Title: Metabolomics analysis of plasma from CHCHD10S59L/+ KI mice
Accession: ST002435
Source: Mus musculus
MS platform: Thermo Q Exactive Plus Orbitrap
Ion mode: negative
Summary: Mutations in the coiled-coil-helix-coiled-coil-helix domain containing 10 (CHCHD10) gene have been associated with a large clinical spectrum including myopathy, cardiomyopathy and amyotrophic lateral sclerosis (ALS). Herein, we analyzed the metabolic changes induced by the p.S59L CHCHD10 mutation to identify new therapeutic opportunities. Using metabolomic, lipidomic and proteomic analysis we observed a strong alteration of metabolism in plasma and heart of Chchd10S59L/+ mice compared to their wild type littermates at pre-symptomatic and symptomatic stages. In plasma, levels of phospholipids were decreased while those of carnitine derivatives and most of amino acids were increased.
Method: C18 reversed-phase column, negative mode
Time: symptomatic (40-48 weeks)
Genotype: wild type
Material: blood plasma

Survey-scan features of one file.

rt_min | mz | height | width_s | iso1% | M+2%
11.90 | 118.926 | 2.5e5 | 2 | - | -
11.90 | 714.286 | 2.5e5 | 9 | 42 | -
11.90 | 445.183 | 2.4e5 | 4 | 28 | -
11.90 | 209.118 | 1.6e5 | 3 | - | -
11.91 | 427.166 | 1.6e5 | 4 | - | -
11.92 | 117.918 | 7.7e5 | 2 | - | -
11.92 | 311.185 | 5.9e5 | 3 | 16 | -
11.92 | 433.182 | 5.4e5 | 3 | - | -
11.92 | 366.198 | 4.4e5 | 3 | - | -
11.92 | 501.170 | 2.3e5 | 3 | - | -
11.92 | 379.172 | 2.2e5 | 3 | - | -
11.92 | 608.321 | 1.7e5 | 4 | - | -
11.92 | 401.255 | 1.6e5 | 3 | - | -
11.93 | 379.224 | 3.1e5 | 8 | 30 | -
11.93 | 146.960 | 5.8e5 | 36 | - | -
11.94 | 716.302 | 3.0e5 | 3 | 37 | -
11.95 | 648.314 | 7.2e5 | 4 | 35 | 8
11.95 | 342.229 | 2.2e5 | 5 | - | -
11.95 | 114.989 | 1.8e5 | 5 | - | -
11.96 | 283.153 | 2.9e5 | 3 | - | -
11.96 | 118.926 | 2.7e5 | 2 | - | -
11.96 | 117.918 | 7.7e5 | 4 | - | -
11.97 | 301.239 | 3.1e5 | 3 | 28 | -
11.97 | 348.232 | 1.9e5 | 3 | - | -
11.97 | 201.149 | 4.7e5 | 11 | - | -
11.98 | 253.145 | 5.0e5 | 4 | 19 | -
11.98 | 270.208 | 3.5e5 | 3 | 25 | -
11.98 | 118.926 | 2.9e5 | 6 | - | -
12.01 | 327.218 | 6.1e5 | 5 | - | -
12.01 | 250.112 | 2.5e5 | 6 | - | -
12.01 | 450.287 | 2.3e5 | 3 | 33 | -
12.01 | 447.199 | 7.9e5 | 4 | 20 | -
12.01 | 441.181 | 1.9e5 | 4 | - | -
12.01 | 369.276 | 1.6e5 | 4 | - | -
12.02 | 355.211 | 7.5e5 | 3 | 17 | -
12.02 | 307.153 | 3.9e5 | 3 | 15 | -
12.02 | 513.170 | 3.4e5 | 5 | 24 | -
12.02 | 279.160 | 3.1e5 | 4 | - | -
12.02 | 515.186 | 3.1e5 | 3 | 22 | -
12.02 | 411.287 | 2.6e5 | 3 | 35 | -
12.02 | 439.166 | 2.6e5 | 4 | 23 | -
12.02 | 445.183 | 9.7e5 | 4 | 22 | -
12.02 | 391.138 | 3.1e5 | 4 | - | -
12.02 | 409.133 | 2.5e5 | 3 | - | -
12.02 | 423.199 | 2.1e5 | 3 | 29 | -
12.02 | 507.153 | 2.0e5 | 5 | 31 | -
12.02 | 359.208 | 1.9e5 | 4 | - | -
12.03 | 209.118 | 4.8e5 | 3 | 12 | -
12.03 | 359.245 | 2.5e5 | 9 | - | -
12.03 | 353.234 | 3.0e5 | 7 | 29 | -
12.04 | 241.181 | 4.2e5 | 3 | - | -
12.04 | 227.165 | 3.3e5 | 3 | - | -
12.04 | 441.316 | 2.8e5 | 27 | - | -
12.04 | 483.363 | 2.2e5 | 25 | - | -
12.06 | 224.056 | 1.6e5 | 11 | - | -
12.06 | 285.208 | 3.6e5 | 5 | - | -
12.06 | 304.192 | 3.5e5 | 3 | 18 | -
12.06 | 283.192 | 3.2e5 | 5 | 24 | -
12.07 | 373.203 | 3.1e5 | 5 | - | -
12.07 | 211.134 | 2.9e5 | 3 | - | -
12.08 | 313.239 | 7.9e5 | 6 | 22 | -
12.08 | 381.227 | 1.7e5 | 6 | - | -
12.09 | 361.161 | 3.3e5 | 3 | 22 | -
12.09 | 279.197 | 3.0e5 | 3 | 27 | -
12.09 | 293.174 | 1.0e6 | 3 | 15 | -
12.09 | 384.276 | 2.0e5 | 4 | 30 | -
12.10 | 367.192 | 3.3e5 | 3 | 28 | -
12.10 | 340.250 | 6.5e5 | 3 | 21 | -
12.11 | 298.157 | 2.4e5 | 53 | - | -
12.12 | 628.327 | 2.9e5 | 4 | 29 | -
12.12 | 118.926 | 2.4e5 | 2 | - | -
12.12 | 419.292 | 1.6e5 | 4 | - | -
12.12 | 344.980 | 1.6e5 | 6 | - | -
12.12 | 117.918 | 8.5e5 | 2 | - | -
12.12 | 381.240 | 7.4e5 | 9 | - | -
12.12 | 604.327 | 4.1e5 | 5 | 33 | -
12.12 | 115.907 | 2.0e5 | 4 | - | -
12.13 | 301.239 | 4.5e5 | 3 | - | -
12.13 | 449.228 | 1.9e5 | 7 | 27 | -
12.13 | 280.983 | 1.7e5 | 6 | - | -
12.13 | 118.926 | 2.7e5 | 6 | - | -
12.14 | 405.229 | 3.7e5 | 3 | 25 | -
12.15 | 441.250 | 3.3e5 | 5 | 25 | -
12.15 | 345.132 | 2.4e5 | 3 | 26 | -
12.15 | 365.141 | 1.8e5 | 35 | - | -
12.15 | 117.918 | 8.3e5 | 3 | - | -
12.15 | 341.234 | 2.6e5 | 10 | - | -
12.16 | 453.287 | 8.1e5 | 3 | 24 | 8
12.16 | 475.268 | 4.5e5 | 3 | 32 | -
12.16 | 229.144 | 2.8e5 | 4 | - | -
12.16 | 543.256 | 2.0e5 | 2 | 31 | -
12.16 | 310.239 | 2.6e5 | 3 | 26 | -
12.16 | 382.243 | 1.7e5 | 9 | - | -
12.17 | 556.327 | 1.7e5 | 4 | - | -
12.17 | 298.239 | 1.9e5 | 3 | - | -
12.17 | 221.154 | 3.1e5 | 3 | 18 | -
12.18 | 335.185 | 1.8e5 | 5 | - | -
12.19 | 383.242 | 4.6e5 | 3 | 23 | -
12.19 | 325.239 | 2.3e5 | 3 | - | -
12.19 | 451.230 | 1.6e5 | 4 | 24 | -
12.19 | 357.229 | 9.7e5 | 3 | 22 | -
12.19 | 117.918 | 8.3e5 | 3 | - | -
12.19 | 648.314 | 5.2e5 | 11 | - | -
12.19 | 650.330 | 2.4e5 | 5 | - | -
12.19 | 320.187 | 1.9e5 | 3 | - | -
12.21 | 415.271 | 4.3e5 | 11 | - | -
12.21 | 377.195 | 3.6e5 | 4 | 26 | -
12.21 | 255.197 | 8.3e5 | 5 | 17 | -
12.22 | 269.213 | 8.3e5 | 4 | 20 | -
12.22 | 325.200 | 2.0e5 | 7 | 22 | -
12.22 | 337.200 | 1.7e5 | 3 | - | -
12.22 | 445.182 | 1.6e5 | 5 | - | -
12.23 | 447.162 | 2.8e5 | 3 | 32 | -
12.24 | 716.302 | 2.4e5 | 10 | - | -
12.24 | 457.333 | 2.0e5 | 2 | 29 | -
12.24 | 241.181 | 4.1e5 | 7 | 15 | -
12.24 | 485.216 | 2.4e5 | 3 | 35 | -
12.25 | 343.269 | 3.3e5 | 3 | 18 | -
12.25 | 90.932 | 3.6e5 | 54 | - | -
12.25 | 413.255 | 2.8e5 | 3 | 28 | -
12.25 | 606.342 | 1.6e5 | 4 | 38 | -
12.26 | 117.918 | 8.5e5 | 2 | - | -
12.26 | 260.917 | 2.3e5 | 111 | - | -
12.26 | 554.311 | 3.7e5 | 5 | 33 | -
12.26 | 330.900 | 1.7e5 | 56 | - | -
12.27 | 171.102 | 6.6e5 | 13 | - | -
12.28 | 118.926 | 2.8e5 | 6 | - | -
12.29 | 117.918 | 9.2e5 | 1 | - | -
12.29 | 293.213 | 3.6e5 | 5 | 25 | -
12.29 | 256.192 | 2.8e5 | 3 | 24 | -
12.29 | 249.032 | 1.9e5 | 10 | - | -
12.30 | 335.223 | 9.4e5 | 4 | 22 | -
12.30 | 385.224 | 5.5e5 | 4 | 24 | -
12.30 | 291.197 | 2.9e5 | 3 | 20 | -
12.30 | 359.223 | 2.2e5 | 4 | 34 | -
12.30 | 403.211 | 1.9e5 | 3 | 34 | -
12.30 | 229.181 | 3.9e5 | 4 | 18 | -
12.31 | 357.208 | 1.6e5 | 3 | 29 | -
12.31 | 114.989 | 2.1e5 | 22 | - | -
12.32 | 117.918 | 8.8e5 | 2 | - | -
12.32 | 192.928 | 5.0e5 | 141 | - | -
12.32 | 513.137 | 2.3e5 | 18 | - | -
12.32 | 371.244 | 9.3e5 | 3 | 26 | -
12.32 | 357.229 | 7.8e5 | 3 | 19 | -
12.32 | 329.197 | 1.7e5 | 5 | - | -
12.33 | 295.228 | 4.6e5 | 3 | 16 | -
12.33 | 379.211 | 2.0e5 | 4 | - | -
12.33 | 393.226 | 2.7e5 | 3 | 18 | -
12.34 | 301.239 | 4.4e5 | 3 | 25 | -
12.34 | 279.197 | 1.8e5 | 3 | - | -
12.36 | 112.972 | 1.6e5 | 2 | - | -
12.36 | 383.242 | 5.1e5 | 3 | 22 | -
12.36 | 445.150 | 4.4e5 | 23 | - | -
12.36 | 372.902 | 3.3e5 | 94 | - | -
12.36 | 451.230 | 1.7e5 | 3 | 18 | -
12.37 | 100.925 | 3.3e5 | 80 | - | -
12.37 | 457.333 | 2.9e5 | 3 | 33 | -
12.38 | 393.250 | 5.4e5 | 3 | 24 | -
12.38 | 332.237 | 1.9e5 | 3 | - | -
12.38 | 525.321 | 1.7e5 | 2 | - | -
12.38 | 513.272 | 6.5e5 | 6 | - | -
12.38 | 343.269 | 3.0e5 | 3 | - | -
12.38 | 215.165 | 1.9e5 | 15 | - | -
12.38 | 269.155 | 4.3e5 | 3 | 22 | -
12.38 | 580.257 | 3.5e5 | 6 | - | -
12.39 | 344.281 | 6.4e5 | 3 | 17 | -
12.39 | 340.250 | 5.7e5 | 5 | - | -
12.39 | 381.169 | 2.3e5 | 3 | - | -
12.40 | 307.189 | 9.3e5 | 3 | 16 | -
12.40 | 377.270 | 7.0e5 | 3 | 32 | -
12.40 | 584.358 | 3.6e5 | 5 | - | -
12.40 | 375.177 | 3.0e5 | 3 | 16 | -
12.40 | 337.239 | 2.2e5 | 8 | - | -
12.40 | 277.145 | 1.7e5 | 3 | - | -
12.40 | 313.182 | 3.9e5 | 3 | 24 | -
12.41 | 330.221 | 2.6e5 | 5 | - | -
12.42 | 337.200 | 2.4e5 | 7 | - | -
12.42 | 310.239 | 3.0e5 | 3 | 24 | -
12.42 | 417.229 | 4.8e5 | 3 | 22 | -
12.42 | 543.261 | 2.8e5 | 3 | 34 | -
12.43 | 555.216 | 3.2e5 | 3 | 36 | -
12.44 | 385.200 | 3.9e5 | 3 | 24 | -
12.45 | 291.161 | 5.1e5 | 5 | - | -
12.45 | 323.223 | 3.5e5 | 5 | 22 | -
12.45 | 561.271 | 1.7e5 | 4 | 44 | -
12.47 | 267.197 | 4.5e5 | 6 | 17 | -
12.48 | 117.918 | 9.7e5 | 4 | - | -
12.48 | 407.203 | 2.9e5 | 4 | - | -
12.48 | 483.306 | 2.1e5 | 4 | 34 | -
12.49 | 393.227 | 7.2e5 | 4 | - | -
12.49 | 339.216 | 6.9e5 | 4 | 23 | -
12.49 | 554.311 | 3.6e5 | 5 | 28 | -
12.49 | 312.255 | 3.4e5 | 3 | 20 | -
12.50 | 461.214 | 2.6e5 | 3 | 27 | -
12.50 | 309.102 | 2.3e5 | 8 | - | -
12.50 | 340.250 | 1.8e5 | 2 | - | -
12.50 | 394.230 | 1.7e5 | 3 | - | -
12.51 | 241.144 | 1.6e5 | 4 | - | -
12.53 | 415.271 | 2.7e5 | 5 | - | -
12.53 | 543.261 | 2.5e5 | 3 | 39 | -
12.53 | 650.260 | 9.3e5 | 7 | 34 | 9
12.53 | 644.243 | 2.4e5 | 7 | - | -
12.53 | 176.960 | 1.8e5 | 80 | - | -
12.54 | 718.248 | 4.2e5 | 7 | 33 | -
12.54 | 712.231 | 1.9e5 | 7 | 46 | -
12.54 | 443.302 | 1.8e5 | 10 | - | -
12.54 | 115.932 | 2.2e5 | 2 | - | -
12.54 | 243.160 | 1.9e5 | 3 | - | -
12.55 | 281.213 | 2.3e5 | 5 | - | -
12.55 | 417.287 | 2.1e5 | 3 | - | -
12.56 | 516.292 | 8.2e5 | 7 | - | -
12.56 | 499.191 | 2.4e5 | 4 | 31 | -
12.57 | 431.203 | 6.9e5 | 3 | 30 | -
12.57 | 337.239 | 3.4e5 | 4 | 19 | -
12.57 | 297.207 | 3.3e5 | 4 | - | -
12.57 | 786.236 | 2.0e5 | 6 | - | -
12.57 | 117.918 | 9.5e5 | 3 | - | -
12.57 | 267.197 | 2.8e5 | 3 | 18 | -
12.57 | 425.186 | 2.1e5 | 2 | - | -
12.57 | 599.321 | 2.0e5 | 13 | - | -
12.58 | 582.342 | 1.0e6 | 7 | 33 | -
12.58 | 385.260 | 8.6e5 | 3 | 22 | -
12.58 | 429.188 | 3.5e5 | 9 | - | -
12.58 | 407.242 | 2.5e5 | 3 | - | -
12.58 | 323.223 | 2.0e5 | 4 | - | -
12.58 | 650.330 | 1.6e5 | 6 | - | -
12.59 | 279.127 | 2.7e5 | 18 | - | -
12.59 | 512.300 | 1.7e5 | 5 | - | -
12.60 | 146.960 | 5.9e5 | 15 | - | -
12.61 | 561.271 | 1.9e5 | 4 | 30 | -
12.62 | 361.200 | 8.5e5 | 9 | 22 | -
12.62 | 355.250 | 2.0e5 | 5 | - | -
12.62 | 431.244 | 1.7e5 | 3 | 41 | -
12.62 | 270.216 | 1.7e5 | 4 | - | -
12.62 | 497.175 | 1.7e5 | 2 | - | -
12.63 | 619.290 | 3.7e5 | 33 | - | -
12.63 | 335.060 | 2.2e5 | 10 | - | -
12.63 | 117.918 | 9.7e5 | 2 | - | -
12.63 | 237.100 | 2.5e5 | 9 | - | -
12.65 | 580.257 | 5.0e5 | 9 | 44 | -
12.66 | 114.933 | 6.2e5 | 41 | - | -
12.66 | 317.212 | 2.1e5 | 3 | - | -
12.66 | 513.273 | 9.9e5 | 9 | - | -
12.67 | 545.276 | 6.4e5 | 5 | 35 | -
12.67 | 508.877 | 2.8e5 | 70 | - | -
12.67 | 304.084 | 2.8e5 | 9 | - | -
12.67 | 311.185 | 2.8e5 | 3 | 22 | -
12.67 | 648.245 | 2.0e5 | 8 | 32 | -
12.67 | 255.197 | 1.6e5 | 5 | - | -
12.68 | 117.918 | 1.0e6 | 6 | - | -
12.68 | 311.223 | 6.1e5 | 6 | 24 | -
12.68 | 498.290 | 4.8e5 | 5 | 28 | -
12.68 | 117.924 | 3.5e5 | 78 | - | -
12.68 | 315.254 | 3.2e5 | 4 | 24 | -
12.68 | 339.216 | 2.0e5 | 4 | - | -
12.69 | 194.924 | 2.0e5 | 74 | - | -
12.69 | 469.365 | 3.3e5 | 2 | 21 | -
12.69 | 104.953 | 2.6e5 | 96 | - | -
12.69 | 114.989 | 1.9e5 | 22 | - | -
12.69 | 394.976 | 1.7e5 | 5 | - | -
12.70 | 114.933 | 5.4e5 | 2 | - | -
12.70 | 328.904 | 3.6e5 | 116 | - | -
12.70 | 373.177 | 1.9e5 | 3 | 19 | 22
12.74 | 321.205 | 3.3e5 | 3 | 22 | -
12.74 | 229.181 | 2.0e5 | 14 | - | -
12.74 | 90.932 | 3.4e5 | 65 | - | -
12.74 | 249.964 | 2.0e5 | 97 | - | -
12.75 | 269.213 | 1.1e6 | 4 | 19 | -
12.75 | 337.200 | 1.9e5 | 4 | - | -
12.75 | 117.918 | 9.4e5 | 1 | - | -
12.76 | 411.216 | 7.8e5 | 3 | 22 | -
12.76 | 523.191 | 5.8e5 | 3 | 25 | 7
12.76 | 114.933 | 5.6e5 | 4 | - | -
12.76 | 449.186 | 3.0e5 | 3 | - | -
12.76 | 517.174 | 2.7e5 | 3 | 18 | -
12.76 | 479.203 | 2.4e5 | 3 | 38 | -
12.76 | 585.162 | 1.7e5 | 3 | 40 | -
12.77 | 315.057 | 6.0e5 | 3 | 16 | 68
12.77 | 591.179 | 2.6e5 | 2 | 24 | -
12.77 | 301.218 | 1.7e5 | 3 | - | -
12.77 | 377.187 | 1.6e5 | 3 | 24 | 36
12.79 | 255.197 | 3.7e5 | 4 | - | -
12.79 | 373.177 | 2.1e5 | 4 | - | -
12.79 | 271.228 | 1.0e6 | 3 | 19 | -
12.79 | 305.189 | 3.8e5 | 3 | 16 | 33
12.80 | 339.216 | 2.0e5 | 3 | - | -
12.80 | 146.960 | 5.6e5 | 10 | - | -
12.80 | 437.291 | 3.8e5 | 3 | 37 | -
12.81 | 391.286 | 1.1e6 | 3 | 30 | 5
12.81 | 459.274 | 3.1e5 | 3 | 35 | -
12.81 | 311.202 | 2.6e5 | 3 | - | -
12.81 | 445.260 | 1.6e5 | 3 | 43 | -
12.81 | 650.869 | 2.9e5 | 70 | - | -
12.82 | 117.918 | 1.0e6 | 4 | - | -
12.83 | 114.933 | 6.0e5 | 4 | - | -
12.83 | 385.260 | 5.9e5 | 3 | 32 | -
12.83 | 580.288 | 2.9e5 | 6 | - | -
12.83 | 407.242 | 1.8e5 | 3 | 22 | -
12.83 | 304.914 | 5.3e5 | 116 | - | -
12.83 | 175.959 | 4.8e5 | 118 | - | -
12.83 | 117.918 | 1.0e6 | 2 | - | -
12.83 | 102.956 | 6.6e5 | 10 | - | -
12.84 | 455.317 | 4.1e5 | 5 | - | -
12.84 | 299.919 | 1.9e5 | 43 | - | -
12.85 | 545.276 | 6.6e5 | 3 | - | -
12.86 | 440.889 | 3.3e5 | 76 | - | -
12.86 | 398.887 | 1.7e5 | 71 | - | -
12.86 | 281.143 | 4.6e5 | 11 | - | -
12.87 | 363.216 | 7.1e5 | 5 | 22 | -
12.87 | 114.933 | 6.3e5 | 7 | - | -
12.87 | 315.254 | 1.6e5 | 6 | - | -
12.87 | 538.316 | 1.1e6 | 7 | 29 | -
12.87 | 380.109 | 6.6e5 | 3 | 25 | -
12.87 | 102.956 | 6.0e5 | 27 | - | -
12.87 | 365.231 | 5.8e5 | 4 | - | -
12.87 | 397.112 | 4.3e5 | 2 | 30 | -
12.87 | 588.898 | 3.7e5 | 71 | - | -
12.87 | 431.203 | 3.2e5 | 5 | - | -
12.87 | 606.303 | 1.8e5 | 6 | 44 | -
12.87 | 374.907 | 1.6e5 | 35 | - | -
12.88 | 433.219 | 2.6e5 | 3 | 26 | -
12.88 | 264.161 | 1.6e5 | 8 | - | -
12.88 | 561.271 | 8.4e5 | 3 | 37 | 9
12.89 | 314.234 | 2.3e5 | 3 | - | -
12.90 | 283.228 | 3.2e5 | 6 | 20 | -
12.91 | 285.244 | 5.8e5 | 3 | 21 | -
12.91 | 656.886 | 2.0e5 | 33 | - | -
12.91 | 185.118 | 5.1e5 | 15 | - | -
12.91 | 299.096 | 3.4e5 | 3 | 13 | -
12.91 | 178.948 | 3.0e5 | 143 | - | -
12.91 | 387.216 | 2.4e5 | 3 | - | -
12.91 | 209.094 | 1.8e5 | 10 | - | -
12.91 | 114.989 | 1.6e5 | 8 | - | -
12.92 | 332.115 | 4.3e5 | 8 | - | -
12.92 | 130.983 | 1.6e5 | 4 | - | -
12.92 | 475.307 | 1.8e5 | 2 | - | -
12.93 | 339.216 | 2.5e5 | 3 | - | -
12.93 | 114.989 | 1.9e5 | 4 | - | -
12.94 | 269.213 | 1.1e6 | 3 | 20 | -
12.94 | 337.200 | 2.5e5 | 3 | 21 | -
12.94 | 345.244 | 3.1e5 | 3 | 28 | -
12.95 | 321.244 | 6.9e5 | 3 | 21 | -
12.95 | 235.170 | 2.0e5 | 2 | - | -
12.95 | 421.188 | 9.6e5 | 25 | - | -
12.95 | 586.316 | 7.6e5 | 6 | 38 | 13
12.95 | 514.894 | 7.1e5 | 76 | - | -
12.95 | 556.326 | 6.4e5 | 5 | 27 | -
12.95 | 146.997 | 2.1e5 | 10 | - | -
12.95 | 576.864 | 1.9e5 | 40 | - | -
12.95 | 557.163 | 1.6e5 | 17 | - | -
12.95 | 654.304 | 1.6e5 | 6 | - | -
12.95 | 452.923 | 9.0e5 | 76 | - | -
12.95 | 582.881 | 4.8e5 | 75 | - | -
12.95 | 184.915 | 3.9e5 | 47 | - | -
12.95 | 530.280 | 3.8e5 | 6 | 29 | -
12.96 | 146.960 | 6.2e5 | 28 | - | -
12.97 | 520.911 | 5.5e5 | 68 | - | -
12.97 | 399.276 | 4.0e5 | 4 | 38 | -
12.97 | 306.919 | 2.7e5 | 94 | - | -
12.98 | 562.316 | 7.9e5 | 6 | - | -
12.98 | 114.933 | 6.4e5 | 2 | - | -
12.98 | 355.196 | 3.2e5 | 23 | - | -
12.98 | 489.176 | 2.6e5 | 21 | - | -
12.98 | 483.381 | 2.5e5 | 4 | 40 | -
12.98 | 540.332 | 2.3e5 | 40 | - | -
12.98 | 104.953 | 2.3e5 | 20 | - | -
12.98 | 243.947 | 1.9e5 | 77 | - | -
12.98 | 500.269 | 1.8e5 | 7 | - | -
12.99 | 269.086 | 1.6e5 | 9 | - | -
12.99 | 385.260 | 3.1e5 | 3 | - | -
12.99 | 279.164 | 2.3e5 | 20 | - | -
13.00 | 563.319 | 2.7e5 | 6 | - | -
13.00 | 238.932 | 2.5e5 | 54 | - | -
13.00 | 526.316 | 2.1e5 | 6 | 23 | -
13.01 | 396.891 | 3.9e5 | 95 | - | -
13.01 | 422.192 | 1.8e5 | 17 | - | -
13.01 | 499.271 | 1.7e5 | 3 | - | -
13.02 | 446.906 | 9.4e5 | 79 | - | -
13.02 | 293.213 | 2.8e5 | 3 | 19 | -
13.02 | 114.933 | 6.2e5 | 5 | - | -
13.02 | 321.148 | 4.1e5 | 14 | - | -
13.02 | 246.887 | 1.7e5 | 40 | - | -
13.03 | 582.342 | 2.0e5 | 7 | - | -
13.03 | 226.966 | 4.2e5 | 124 | - | -
13.03 | 718.857 | 1.9e5 | 13 | - | -
13.05 | 145.923 | 2.7e5 | 45 | - | -
13.05 | 317.212 | 2.1e5 | 3 | - | -
13.05 | 343.228 | 2.0e5 | 3 | 27 | -
13.06 | 668.274 | 1.6e5 | 6 | 36 | -
13.07 | 674.291 | 8.0e5 | 8 | 28 | -
13.07 | 742.279 | 3.6e5 | 7 | - | -
13.07 | 325.200 | 2.2e5 | 3 | 18 | -
13.07 | 810.266 | 2.0e5 | 7 | 33 | -
13.07 | 257.212 | 1.1e6 | 4 | 21 | -
13.07 | 284.224 | 4.0e5 | 3 | 16 | -
13.07 | 100.925 | 3.8e5 | 24 | - | -
13.08 | 528.287 | 1.9e5 | 7 | - | -
13.08 | 491.266 | 1.6e5 | 3 | 38 | -
13.09 | 345.244 | 1.7e5 | 4 | - | -
13.10 | 335.221 | 6.2e5 | 3 | 21 | -
